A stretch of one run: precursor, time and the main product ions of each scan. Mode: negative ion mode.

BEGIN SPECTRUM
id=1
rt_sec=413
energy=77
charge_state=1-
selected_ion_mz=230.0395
61.988 | 1000
127.051 | 44
145.062 | 218
230.040 | 22
END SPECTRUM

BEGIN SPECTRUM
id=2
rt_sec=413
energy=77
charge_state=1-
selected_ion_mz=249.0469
61.988 | 37
127.052 | 20
150.017 | 101
167.044 | 1000
END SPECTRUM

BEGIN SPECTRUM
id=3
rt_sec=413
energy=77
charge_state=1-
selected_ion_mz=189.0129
59.986 | 39
61.988 | 1000
70.954 | 39
103.015 | 35
104.036 | 119
144.963 | 40
END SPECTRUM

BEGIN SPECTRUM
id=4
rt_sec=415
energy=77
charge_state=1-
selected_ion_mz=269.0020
97.027 | 692
102.028 | 45
141.017 | 107
162.999 | 61
221.003 | 71
243.023 | 69
245.002 | 1000
269.002 | 427
END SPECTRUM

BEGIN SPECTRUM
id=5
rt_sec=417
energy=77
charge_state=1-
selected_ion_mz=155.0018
59.014 | 1000
76.970 | 143
86.083 | 31
END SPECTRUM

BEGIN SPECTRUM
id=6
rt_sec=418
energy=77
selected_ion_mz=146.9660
45.993 | 33
61.988 | 1000
END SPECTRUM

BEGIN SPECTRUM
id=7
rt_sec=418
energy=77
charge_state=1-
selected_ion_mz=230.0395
61.988 | 1000
127.052 | 36
128.035 | 23
145.062 | 226
END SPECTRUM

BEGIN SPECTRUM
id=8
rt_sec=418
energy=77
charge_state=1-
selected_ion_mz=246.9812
58.020 | 22
59.014 | 1000
61.989 | 35
141.017 | 437
143.891 | 22
164.978 | 23
167.044 | 156
192.782 | 20
END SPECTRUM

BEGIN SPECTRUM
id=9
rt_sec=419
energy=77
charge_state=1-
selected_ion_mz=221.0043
59.014 | 190
73.030 | 31
97.027 | 39
101.025 | 36
139.001 | 1000
178.984 | 51
END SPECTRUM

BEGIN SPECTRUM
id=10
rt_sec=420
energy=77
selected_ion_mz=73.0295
44.998 | 24
73.030 | 1000
END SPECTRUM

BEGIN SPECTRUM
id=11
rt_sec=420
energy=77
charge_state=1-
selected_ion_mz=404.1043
61.988 | 1000
END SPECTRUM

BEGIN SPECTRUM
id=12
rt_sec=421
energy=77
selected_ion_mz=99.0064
55.019 | 28
59.014 | 1000
72.937 | 21
99.009 | 87
END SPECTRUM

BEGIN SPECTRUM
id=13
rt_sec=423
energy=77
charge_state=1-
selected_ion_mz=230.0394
61.988 | 1000
127.051 | 31
145.062 | 235
158.071 | 27
END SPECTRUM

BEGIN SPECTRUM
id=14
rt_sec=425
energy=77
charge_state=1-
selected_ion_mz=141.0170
59.014 | 1000
END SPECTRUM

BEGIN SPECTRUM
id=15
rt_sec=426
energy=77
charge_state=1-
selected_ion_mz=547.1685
179.056 | 21
187.042 | 121
205.053 | 95
367.105 | 1000
END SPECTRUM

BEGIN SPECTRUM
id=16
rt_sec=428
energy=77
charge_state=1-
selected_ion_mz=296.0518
61.970 | 20
64.953 | 27
74.007 | 22
78.959 | 910
140.012 | 496
152.996 | 133
214.049 | 1000
END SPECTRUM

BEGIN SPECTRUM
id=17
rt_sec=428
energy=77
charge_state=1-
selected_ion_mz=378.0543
57.082 | 155
78.959 | 1000
111.938 | 214
140.012 | 346
161.166 | 174
169.031 | 196
214.049 | 813
248.169 | 200
END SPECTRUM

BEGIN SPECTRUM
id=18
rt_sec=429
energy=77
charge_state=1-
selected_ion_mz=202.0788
59.014 | 931
78.959 | 1000
88.921 | 390
99.128 | 386
114.937 | 815
115.921 | 631
116.921 | 686
126.870 | 372
174.947 | 505
189.216 | 452
END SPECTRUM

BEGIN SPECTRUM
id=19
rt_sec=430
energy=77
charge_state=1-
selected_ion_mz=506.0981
78.959 | 170
86.033 | 29
87.055 | 30
100.041 | 28
122.034 | 28
128.036 | 40
143.046 | 71
146.046 | 42
150.038 | 25
168.028 | 804
306.078 | 61
328.059 | 58
337.051 | 97
359.044 | 1000
442.113 | 27
END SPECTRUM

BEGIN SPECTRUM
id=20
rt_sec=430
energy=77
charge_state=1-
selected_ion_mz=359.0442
100.040 | 76
168.028 | 1000
359.045 | 642
END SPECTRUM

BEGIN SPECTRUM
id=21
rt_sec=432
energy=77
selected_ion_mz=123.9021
94.030 | 16
123.902 | 1000
END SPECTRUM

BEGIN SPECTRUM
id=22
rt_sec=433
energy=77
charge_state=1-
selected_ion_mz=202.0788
59.014 | 345
63.989 | 120
73.075 | 152
114.936 | 1000
194.975 | 147
END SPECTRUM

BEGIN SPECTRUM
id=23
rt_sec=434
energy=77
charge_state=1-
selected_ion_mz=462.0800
125.036 | 33
128.036 | 56
133.014 | 135
150.017 | 73
153.067 | 24
160.008 | 27
167.044 | 102
179.046 | 31
181.059 | 150
199.016 | 24
207.039 | 72
219.038 | 26
221.055 | 54
238.081 | 190
250.081 | 73
253.027 | 53
294.071 | 112
328.059 | 1000
END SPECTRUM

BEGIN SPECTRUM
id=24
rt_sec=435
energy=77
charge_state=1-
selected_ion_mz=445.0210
71.014 | 27
72.993 | 49
115.004 | 202
133.014 | 1000
134.018 | 74
289.018 | 54
310.999 | 36
END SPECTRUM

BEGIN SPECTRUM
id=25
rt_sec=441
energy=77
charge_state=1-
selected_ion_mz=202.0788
50.981 | 306
59.014 | 1000
59.926 | 219
61.988 | 499
78.959 | 248
81.887 | 224
190.172 | 219
END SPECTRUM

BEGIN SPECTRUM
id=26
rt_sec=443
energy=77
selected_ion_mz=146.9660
45.994 | 34
57.035 | 31
61.988 | 1000
85.030 | 32
101.025 | 25
103.040 | 24
129.020 | 95
END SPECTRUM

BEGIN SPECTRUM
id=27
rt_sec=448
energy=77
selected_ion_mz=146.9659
45.994 | 40
57.035 | 33
61.988 | 1000
85.030 | 46
87.009 | 28
101.025 | 27
103.040 | 44
103.957 | 28
129.019 | 145
146.966 | 25
END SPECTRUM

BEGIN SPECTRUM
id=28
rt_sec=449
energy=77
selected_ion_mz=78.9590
62.964 | 26
78.959 | 1000
END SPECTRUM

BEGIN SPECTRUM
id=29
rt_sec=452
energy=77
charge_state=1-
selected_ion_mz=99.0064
46.040 | 21
46.918 | 22
52.910 | 27
59.014 | 1000
71.014 | 30
99.009 | 37
END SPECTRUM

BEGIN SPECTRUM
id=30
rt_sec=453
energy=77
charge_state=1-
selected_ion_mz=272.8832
76.970 | 26
78.959 | 74
99.926 | 367
116.929 | 1000
128.036 | 21
177.903 | 20
250.039 | 23
254.873 | 24
272.883 | 148
END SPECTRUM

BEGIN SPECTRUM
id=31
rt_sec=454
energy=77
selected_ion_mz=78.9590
41.049 | 5
62.964 | 18
78.959 | 1000
END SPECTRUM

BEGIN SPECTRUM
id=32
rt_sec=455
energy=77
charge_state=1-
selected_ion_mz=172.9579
85.030 | 1000
111.009 | 99
129.019 | 200
154.947 | 41
END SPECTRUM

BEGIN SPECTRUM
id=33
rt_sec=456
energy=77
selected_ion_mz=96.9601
78.959 | 17
79.957 | 211
96.960 | 1000
END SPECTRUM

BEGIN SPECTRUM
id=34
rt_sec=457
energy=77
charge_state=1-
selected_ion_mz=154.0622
59.014 | 84
72.009 | 25
74.898 | 28
78.959 | 1000
93.046 | 29
112.989 | 28
154.062 | 160
END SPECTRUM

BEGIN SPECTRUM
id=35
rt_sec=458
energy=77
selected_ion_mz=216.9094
59.014 | 29
79.957 | 211
96.960 | 1000
END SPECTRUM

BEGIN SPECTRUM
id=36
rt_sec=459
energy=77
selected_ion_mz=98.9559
59.014 | 19
79.957 | 13
81.953 | 209
81.962 | 28
98.956 | 1000
END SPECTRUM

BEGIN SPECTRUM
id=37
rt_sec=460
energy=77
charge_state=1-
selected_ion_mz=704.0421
78.959 | 1000
96.970 | 72
111.020 | 59
158.925 | 237
174.980 | 24
176.936 | 63
272.957 | 139
282.039 | 130
305.017 | 25
323.029 | 54
362.005 | 90
384.984 | 238
402.995 | 103
606.075 | 370
END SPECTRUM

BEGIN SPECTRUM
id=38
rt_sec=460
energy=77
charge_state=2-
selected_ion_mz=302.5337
78.959 | 1000
96.960 | 29
96.970 | 150
111.020 | 471
112.023 | 21
158.925 | 184
176.936 | 63
262.013 | 24
272.958 | 44
282.039 | 166
300.049 | 58
341.978 | 37
359.990 | 24
362.005 | 38
380.014 | 28
563.069 | 90
END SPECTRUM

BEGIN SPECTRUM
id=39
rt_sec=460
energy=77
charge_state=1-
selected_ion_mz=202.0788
59.014 | 1000
73.041 | 302
74.025 | 551
78.959 | 367
94.993 | 287
115.088 | 337
125.886 | 305
185.057 | 281
END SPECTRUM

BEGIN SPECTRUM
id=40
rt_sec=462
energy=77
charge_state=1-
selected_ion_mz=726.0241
78.959 | 1000
96.970 | 52
134.047 | 224
158.926 | 151
211.001 | 48
238.910 | 41
272.958 | 65
282.039 | 52
328.045 | 56
329.048 | 33
353.012 | 27
362.004 | 31
384.985 | 105
402.996 | 32
448.004 | 63
540.052 | 52
541.057 | 58
606.073 | 164
END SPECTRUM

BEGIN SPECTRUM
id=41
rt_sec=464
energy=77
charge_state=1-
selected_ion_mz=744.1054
78.959 | 1000
96.970 | 55
134.047 | 101
180.908 | 22
192.991 | 26
211.001 | 107
240.928 | 40
294.939 | 52
312.950 | 152
328.046 | 31
346.055 | 99
368.038 | 44
388.066 | 26
429.992 | 84
448.004 | 265
472.004 | 35
490.014 | 133
562.036 | 126
END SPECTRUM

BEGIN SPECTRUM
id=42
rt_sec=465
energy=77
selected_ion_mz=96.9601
50.040 | 7
76.970 | 13
78.959 | 221
79.957 | 227
96.960 | 1000
END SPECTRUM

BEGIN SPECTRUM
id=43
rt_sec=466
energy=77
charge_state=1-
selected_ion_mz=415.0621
78.959 | 1000
96.970 | 51
152.996 | 478
171.007 | 63
241.012 | 293
333.059 | 962
END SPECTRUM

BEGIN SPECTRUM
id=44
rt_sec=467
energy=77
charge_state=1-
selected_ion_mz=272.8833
78.959 | 96
96.970 | 26
99.926 | 371
116.929 | 1000
154.948 | 28
177.904 | 23
254.872 | 25
272.883 | 158
END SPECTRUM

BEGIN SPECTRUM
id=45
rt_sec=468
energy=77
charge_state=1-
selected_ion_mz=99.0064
59.014 | 1000
81.953 | 38
END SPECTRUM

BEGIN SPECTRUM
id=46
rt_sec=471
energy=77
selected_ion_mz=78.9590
62.964 | 24
78.959 | 1000
END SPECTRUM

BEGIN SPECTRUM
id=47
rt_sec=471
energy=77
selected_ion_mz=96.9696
78.959 | 1000
79.957 | 527
96.970 | 424
END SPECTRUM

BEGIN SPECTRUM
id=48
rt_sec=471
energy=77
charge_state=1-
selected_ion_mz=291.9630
78.959 | 488
136.965 | 1000
END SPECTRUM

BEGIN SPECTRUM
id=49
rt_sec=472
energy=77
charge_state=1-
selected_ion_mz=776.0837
96.970 | 385
111.021 | 103
125.986 | 81
158.925 | 209
237.182 | 84
241.013 | 138
256.795 | 85
272.957 | 122
299.107 | 83
323.029 | 1000
382.814 | 153
565.050 | 404
END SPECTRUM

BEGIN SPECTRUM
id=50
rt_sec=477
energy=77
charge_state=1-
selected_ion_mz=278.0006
55.964 | 26
61.988 | 1000
78.959 | 95
141.817 | 31
END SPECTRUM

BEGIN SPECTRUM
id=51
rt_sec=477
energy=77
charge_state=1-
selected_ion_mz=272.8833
78.959 | 201
96.970 | 106
99.926 | 319
116.929 | 1000
143.046 | 26
177.904 | 26
254.873 | 34
272.883 | 147
END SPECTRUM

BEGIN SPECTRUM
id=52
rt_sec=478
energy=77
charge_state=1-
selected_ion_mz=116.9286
44.919 | 11
59.014 | 127
73.030 | 108
99.926 | 318
116.929 | 1000
END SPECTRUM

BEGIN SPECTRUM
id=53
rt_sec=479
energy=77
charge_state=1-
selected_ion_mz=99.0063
59.014 | 1000
68.953 | 23
99.009 | 48
END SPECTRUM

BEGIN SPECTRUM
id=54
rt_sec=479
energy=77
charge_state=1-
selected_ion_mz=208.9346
51.924 | 233
62.056 | 247
78.959 | 778
121.030 | 1000
201.810 | 236
END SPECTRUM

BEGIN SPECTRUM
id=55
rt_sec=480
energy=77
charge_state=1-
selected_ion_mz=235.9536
59.014 | 47
61.988 | 1000
78.959 | 23
115.004 | 22
116.929 | 20
121.041 | 50
137.991 | 108
154.012 | 36
154.062 | 91
END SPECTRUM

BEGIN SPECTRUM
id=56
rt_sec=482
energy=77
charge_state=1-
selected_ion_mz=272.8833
78.959 | 105
96.970 | 34
99.926 | 367
116.929 | 1000
154.948 | 29
177.903 | 22
254.873 | 54
272.883 | 148
END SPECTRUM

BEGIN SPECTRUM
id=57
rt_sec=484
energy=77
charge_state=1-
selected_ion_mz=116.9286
59.014 | 23
73.030 | 1000
99.009 | 93
99.926 | 70
116.929 | 228
END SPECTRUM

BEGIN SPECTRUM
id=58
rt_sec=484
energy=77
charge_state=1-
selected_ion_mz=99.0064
41.998 | 21
55.019 | 83
59.014 | 1000
99.009 | 102
END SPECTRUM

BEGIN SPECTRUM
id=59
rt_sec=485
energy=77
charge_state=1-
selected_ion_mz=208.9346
46.960 | 358
78.959 | 1000
107.955 | 273
121.030 | 976
198.161 | 272
END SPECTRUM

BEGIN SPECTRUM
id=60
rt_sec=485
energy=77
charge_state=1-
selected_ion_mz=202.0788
59.014 | 1000
64.068 | 222
71.050 | 520
79.024 | 229
END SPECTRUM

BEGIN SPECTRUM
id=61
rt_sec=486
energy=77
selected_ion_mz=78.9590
62.964 | 14
78.959 | 1000
END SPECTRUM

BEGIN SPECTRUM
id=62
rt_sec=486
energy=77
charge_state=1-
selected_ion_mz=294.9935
67.019 | 32
78.959 | 134
85.030 | 35
87.009 | 28
111.009 | 1000
112.012 | 25
129.020 | 30
136.987 | 47
138.988 | 69
154.999 | 129
155.016 | 29
199.006 | 85
294.993 | 141
END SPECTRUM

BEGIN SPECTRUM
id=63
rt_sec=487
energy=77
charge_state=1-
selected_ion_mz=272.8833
78.959 | 132
96.970 | 49
99.926 | 313
116.929 | 1000
168.999 | 22
254.873 | 35
272.883 | 156
END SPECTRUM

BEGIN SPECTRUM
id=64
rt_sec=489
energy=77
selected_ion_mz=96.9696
78.959 | 1000
79.957 | 46
96.970 | 423
END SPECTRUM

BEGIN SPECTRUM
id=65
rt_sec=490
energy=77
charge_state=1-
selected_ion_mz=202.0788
59.014 | 1000
71.050 | 258
92.085 | 343
174.981 | 303
174.993 | 340
END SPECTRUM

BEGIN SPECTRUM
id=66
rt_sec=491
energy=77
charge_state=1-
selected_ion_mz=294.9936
78.959 | 129
85.030 | 35
111.009 | 1000
129.019 | 24
136.988 | 42
138.988 | 45
154.999 | 120
155.016 | 37
199.005 | 89
294.994 | 172
END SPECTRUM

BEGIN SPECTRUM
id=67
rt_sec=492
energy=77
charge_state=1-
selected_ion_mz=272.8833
76.970 | 23
78.959 | 60
99.926 | 388
116.929 | 1000
177.904 | 43
236.862 | 20
254.873 | 31
272.883 | 135
END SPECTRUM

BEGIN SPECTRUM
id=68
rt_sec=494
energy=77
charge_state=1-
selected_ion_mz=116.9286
59.014 | 102
73.030 | 292
99.009 | 20
99.926 | 298
116.929 | 1000
END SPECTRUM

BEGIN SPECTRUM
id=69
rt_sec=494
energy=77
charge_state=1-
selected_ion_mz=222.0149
78.959 | 1000
140.012 | 398
END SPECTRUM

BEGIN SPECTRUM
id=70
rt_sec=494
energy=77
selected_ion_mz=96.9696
78.959 | 1000
79.957 | 48
96.970 | 460
END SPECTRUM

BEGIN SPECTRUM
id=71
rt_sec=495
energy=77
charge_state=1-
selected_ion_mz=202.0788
50.900 | 193
59.014 | 1000
78.959 | 373
79.480 | 262
100.215 | 179
105.238 | 179
166.286 | 209
END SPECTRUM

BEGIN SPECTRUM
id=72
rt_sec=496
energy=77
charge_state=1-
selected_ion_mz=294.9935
67.019 | 21
78.959 | 130
85.030 | 36
111.009 | 1000
129.019 | 21
136.964 | 22
136.988 | 35
138.988 | 51
154.999 | 105
155.016 | 26
199.005 | 67
294.993 | 164
END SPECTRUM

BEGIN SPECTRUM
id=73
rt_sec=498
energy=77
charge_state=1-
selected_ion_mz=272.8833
78.959 | 129
96.970 | 124
99.926 | 367
116.929 | 1000
177.903 | 31
254.872 | 37
272.883 | 153
END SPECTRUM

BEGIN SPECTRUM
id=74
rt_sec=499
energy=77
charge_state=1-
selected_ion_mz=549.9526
78.959 | 1000
96.970 | 46
134.047 | 120
180.907 | 29
211.001 | 127
294.939 | 58
312.949 | 77
346.055 | 62
414.898 | 51
429.993 | 270
448.004 | 64
549.949 | 25
END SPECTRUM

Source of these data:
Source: Mus musculus
Mass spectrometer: Thermo orbitrap exploris 240
Treatment: unlabeled BCAA
Material: differentiated brown adipocytes
Genotype: control (empty vector)
Run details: chromatography: HILIC; ACQUITY UPLC BEH Amide (100 × 2.1mm, 1.7um)
Data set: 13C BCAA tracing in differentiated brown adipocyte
